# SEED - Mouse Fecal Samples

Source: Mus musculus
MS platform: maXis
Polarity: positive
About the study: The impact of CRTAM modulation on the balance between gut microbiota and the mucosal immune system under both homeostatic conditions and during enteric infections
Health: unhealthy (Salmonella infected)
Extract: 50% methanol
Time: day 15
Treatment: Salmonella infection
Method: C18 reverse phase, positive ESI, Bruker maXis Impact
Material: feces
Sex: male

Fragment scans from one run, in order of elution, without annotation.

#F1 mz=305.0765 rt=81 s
110.0705 7
116.0490 56
117.0510 4
120.0799 9
136.0760 5
142.0652 5
144.0433 50
145.0518 8
146.0587 10
147.0598 4
160.0770 9
170.0594 19
172.0390 100
173.0462 8
173.0727 8
174.0530 8
187.0872 36
189.0664 15
190.0500 13
199.0500 7
213.0607 4
215.0818 15
241.0580 10
245.0523 8
259.0657 5
305.0793 14

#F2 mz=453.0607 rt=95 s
97.0284 7
130.0841 5
142.0491 5
162.0552 34
166.0859 6
174.0245 5
186.0875 5
200.0008 8
202.0191 12
208.0608 16
220.0279 15
225.0991 5
230.0411 5
231.1062 5
232.0991 5
234.1078 7
238.0396 17
238.0709 7
246.0078 100
246.1079 6
247.0093 11
252.0201 8
253.0939 5
256.0507 11
264.0172 95
265.0212 16
273.0263 9
282.0283 79
283.0388 6
373.1314 8
421.1643 5
453.0562 19

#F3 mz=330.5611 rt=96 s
144.0453 7
162.0544 100
163.0571 13
174.0244 4
184.0068 6
190.0509 5
192.0334 6
200.0014 4
202.0167 18
218.0147 5
220.0276 12
224.0237 5
229.1544 5
238.0386 8
246.0071 28
264.0181 24
282.0288 18

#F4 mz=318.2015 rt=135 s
70.0632 4
72.0800 11
86.0950 19
87.0548 6
114.0911 13
132.1022 4
136.0727 4
149.0052 6
159.1132 100
160.1138 5
167.0159 5
185.0238 5
187.1075 7
209.0243 7
259.1179 4
277.1255 6

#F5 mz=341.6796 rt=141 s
84.0431 4
84.0811 4
86.0958 21
93.0423 5
102.0544 5
110.0709 100
111.0719 6
116.0695 5
120.0802 11
129.1018 10
130.0858 5
156.0760 6
159.0799 6
166.0598 5
176.0817 5
181.1060 4
207.0888 8
221.1037 8
235.0825 4
249.0968 6
252.1101 7
253.0924 8
260.1131 4
267.1082 9
288.1101 6
306.1180 15
324.1329 14
325.1334 4

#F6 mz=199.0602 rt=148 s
77.0396 5
95.0492 10
97.0282 19
105.0444 5
110.0356 7
111.0433 5
121.0302 4
125.0223 72
140.0457 100
141.0486 6
181.0484 8

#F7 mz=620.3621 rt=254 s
206.1188 11
277.1946 6
289.9442 6
331.9557 8
351.9622 8
393.9736 20
413.9782 13
415.9755 14
454.2742 6
455.9911 22
457.9864 6
472.2830 6
475.9969 22
477.9921 33
478.9972 5
540.0092 100
541.0127 10
558.0196 34
559.0241 4

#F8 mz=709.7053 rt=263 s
86.0966 4
130.0515 8
147.0779 13
180.1026 7
184.0735 5
186.0842 4
212.0708 4
216.1005 5
227.1774 6
229.0930 28
244.1304 100
245.1321 9
273.1211 4
277.1177 4
342.1769 23
343.1881 6
455.2610 6
488.2050 6

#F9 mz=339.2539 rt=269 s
119.0857 5
137.0593 22
144.0811 100
145.0864 12

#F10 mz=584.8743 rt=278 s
70.0660 8
86.0959 10
183.1506 13
185.0912 5
185.1653 19
187.1083 100
188.1128 9
211.1460 15
213.1613 23
261.1623 7
298.1776 6
324.2307 16
325.2386 5
326.2406 9
330.1839 5
348.1939 5
411.2649 5
423.2967 6
447.2661 4
558.0210 4
558.3305 6

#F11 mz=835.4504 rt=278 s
110.0705 2
129.1011 3
167.0718 2
187.1074 3
203.1793 3
243.1639 2
299.0777 3
304.1372 2
315.0968 2
335.0280 3
342.1797 2
343.0695 4
361.0742 22
362.0816 3
371.2128 3
833.3033 5
833.4347 12
835.4499 100

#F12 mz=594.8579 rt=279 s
70.0644 7
86.0973 5
120.0804 18
136.0763 5
169.1338 5
185.1663 7
187.1086 100
188.1136 12
197.1319 13
213.1603 5
219.1496 15
247.1438 16
248.1524 6
261.1591 5
284.1654 4
310.2140 11
360.2297 8
398.2513 5
467.2444 6
593.2997 5

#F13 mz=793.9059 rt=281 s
86.0965 7
169.0990 5
185.1286 8
187.1453 66
188.1498 5
215.1406 54
216.1419 7
263.1397 100
264.1433 16
286.1786 7
298.2164 6
328.2255 43
329.2264 11
334.1778 9
371.2677 6
381.2540 9
399.2635 27
400.2673 10
512.3452 8
793.9116 4

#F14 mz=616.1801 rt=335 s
393.9712 2
477.9897 2
498.1588 2
540.0091 6
555.1736 3
557.1664 39
558.0164 2
558.1690 14
559.1745 2
614.1880 6
616.1801 100

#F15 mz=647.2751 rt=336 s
187.0855 5
190.0880 10
205.1005 5
255.1127 10
257.1297 5
271.1422 4
283.1086 5
285.1284 4
286.1314 8
287.1372 5
299.1413 100
300.1426 19
301.1225 10
313.1569 12
314.1552 4
327.1342 16
329.1506 5
331.1270 4
411.1612 5
413.1723 6
441.1697 22
442.1745 6
443.1815 18
444.1880 9
647.2712 43

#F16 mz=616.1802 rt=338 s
289.9424 2
313.1546 4
331.9562 2
393.9705 2
477.9900 3
498.1457 2
540.0073 8
555.1813 2
556.1755 2
557.1667 37
558.0164 3
558.1697 14
559.1716 3
572.1533 3
591.3291 2
614.1783 10
616.1786 100

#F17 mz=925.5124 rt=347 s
127.0392 14
141.0189 15
145.0500 32
159.0291 7
163.0611 7
177.1648 6
189.1649 5
201.1646 9
203.1800 10
205.1593 4
217.1962 11
365.3239 6
405.3536 24
406.3569 9
423.3643 100
424.3686 34
425.3700 5
567.4078 7
581.3878 4
599.3964 8

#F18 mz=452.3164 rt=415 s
95.0877 4
155.0104 7
181.9738 4
199.9881 5
280.3010 100
281.3063 38
298.3103 34
299.3174 9
379.2814 5
388.2424 4
434.3096 9
437.2102 8
452.3127 7

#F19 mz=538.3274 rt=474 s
124.9375 14
140.0680 5
148.0027 4
153.0517 5
167.9800 50
184.0750 6
195.1004 4
277.1442 5
366.3410 6
477.2736 25
478.2735 6
479.2901 100
480.2922 10
497.2935 7
536.3605 4
538.3294 19

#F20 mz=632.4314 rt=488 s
137.0595 16
173.0232 8
198.0530 37
216.0641 100
217.0677 8
417.3739 6

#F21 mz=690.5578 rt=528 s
252.2662 10
258.2427 6
267.1246 4
270.2806 29
271.2828 6
288.2896 10
492.4818 24
493.4835 14
510.4905 100
511.4935 29
512.4914 10
528.4998 40
529.5024 16
546.4930 6

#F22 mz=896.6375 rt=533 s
264.2713 10
265.2542 6
282.2797 42
283.2889 7
300.2933 19
301.2975 4
314.2745 4
536.5045 14
537.5253 6
554.5166 100
555.5197 38
556.5246 15
572.5267 97
573.5303 24
574.5336 6

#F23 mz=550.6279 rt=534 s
109.1018 2
123.0400 2
137.0592 12
184.8888 4
351.1812 2
417.3747 4
418.3913 2
548.6090 5
550.6321 100

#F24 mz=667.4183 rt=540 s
90.9760 4
311.2973 10
524.5101 11
599.4314 100
600.4379 42
601.4390 10
621.4109 23
622.4140 11
623.4222 4

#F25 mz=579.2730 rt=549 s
142.9385 36
164.9208 100

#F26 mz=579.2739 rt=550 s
109.1026 7
137.0590 7
142.9377 22
164.9209 100
184.0733 5
264.2676 6
267.2631 5
282.2784 4

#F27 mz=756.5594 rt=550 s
756.5626 100

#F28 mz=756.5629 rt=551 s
756.5630 100

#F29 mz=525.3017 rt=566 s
142.9395 42
184.8895 10
270.3198 6
482.2890 6
522.5976 100
523.6020 44

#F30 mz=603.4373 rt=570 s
104.1077 7
116.9946 5
142.9394 5
164.9236 5
173.0574 4
175.0648 5
200.9506 5
267.1351 40
268.1426 5
295.1581 4
324.2044 100
325.2107 16
356.1987 7
543.3417 14
544.3378 6
601.4720 6
601.5320 5
603.4405 72
